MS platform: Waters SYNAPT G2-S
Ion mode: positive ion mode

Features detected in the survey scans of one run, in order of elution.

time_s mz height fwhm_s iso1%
757 284.331 2.5e2 15 -
757 168.113 2.4e2 49 -
757 192.151 2.3e2 23 -
757 227.122 2.1e2 31 -
757 221.087 2.1e2 63 -
762 109.076 6.5e2 255 -
762 279.192 6.5e2 55 -
762 220.111 4.8e2 75 -
762 259.116 4.4e2 56 -
762 177.114 4.0e2 78 -
762 343.173 3.2e2 44 -
762 263.124 2.9e2 78 -
762 252.195 2.6e2 83 -
762 172.153 2.4e2 49 -
762 325.163 2.3e2 51 -
762 231.138 2.1e2 24 -
762 253.141 2.0e2 36 -
762 202.077 1.6e2 32 -
765 413.266 1.6e3 31 -
765 257.136 1.5e3 253 -
765 261.110 1.5e3 83 -
765 335.124 1.4e3 23 -
765 301.141 1.2e3 20 -
765 243.120 1.1e3 250 -
765 187.127 1.0e3 71 -
765 297.239 9.6e2 20 -
765 414.268 8.0e2 16 -
765 185.114 7.8e2 20 -
765 233.078 5.3e2 36 -
765 245.135 4.5e2 72 -
765 317.135 3.9e2 36 -
765 261.147 3.7e2 47 -
765 199.094 3.6e2 32 -
765 152.108 3.3e2 44 -
765 249.146 3.2e2 94 -
765 304.299 3.1e2 44 -
765 236.164 3.0e2 44 -
765 122.072 3.0e2 83 -
765 172.113 2.6e2 60 -
765 293.209 2.5e2 47 -
765 127.087 2.2e2 122 -
765 184.111 2.2e2 43 -
765 237.108 2.1e2 23 -
765 405.174 2.0e2 94 -
765 337.231 2.0e2 31 -
765 228.269 1.9e2 49 -
765 158.191 1.8e2 20 -
765 351.099 1.7e2 43 -
765 210.086 1.6e2 44 -
768 371.162 1.9e3 47 24
768 239.089 7.2e2 23 -
768 149.083 5.5e2 36 -
768 285.132 4.1e2 55 -
768 329.192 3.8e2 28 -
768 307.186 3.6e2 39 -
768 439.147 3.4e2 20 -
768 148.113 3.0e2 262 -
768 265.141 2.5e2 31 -
768 165.139 2.3e2 36 -
768 335.218 2.2e2 36 -
768 165.048 1.9e2 36 -
768 269.867 1.4e2 32 -
773 174.128 9.7e2 72 -
773 274.169 4.8e2 47 -
773 227.126 3.9e2 47 -
773 226.159 3.0e2 98 -
773 152.082 1.8e2 20 -
777 329.232 2.9e2 28 -
777 299.185 2.5e2 44 -
777 389.249 1.9e2 20 -
781 686.196 1.1e3 28 63
781 706.130 5.5e2 23 -
781 164.118 4.2e2 80 -
781 235.129 4.0e2 20 -
781 236.167 3.8e2 20 -
781 745.591 3.3e2 83 -
781 126.087 2.5e2 75 -
785 685.202 1.9e3 16 60
785 158.097 8.7e2 31 -
785 171.063 3.3e2 51 -
785 302.080 2.8e2 24 -
789 102.128 1.5e3 15 -
789 339.158 1.2e3 20 -
789 213.146 9.3e2 55 -
789 231.120 6.1e2 16 -
789 151.123 3.7e2 31 -
789 139.123 3.4e2 33 -
789 283.224 2.9e2 103 -
789 263.163 2.9e2 28 -
789 337.235 2.9e2 28 -
789 130.159 2.7e2 138 -
789 338.109 2.2e2 67 -
793 144.982 1.9e3 23 -
793 243.942 1.8e3 12 -
793 218.920 1.6e3 16 -
793 107.967 1.6e3 20 -
793 105.954 1.5e3 33 -
793 360.244 1.4e3 20 -
793 128.144 1.0e3 16 -
793 301.162 9.9e2 86 -
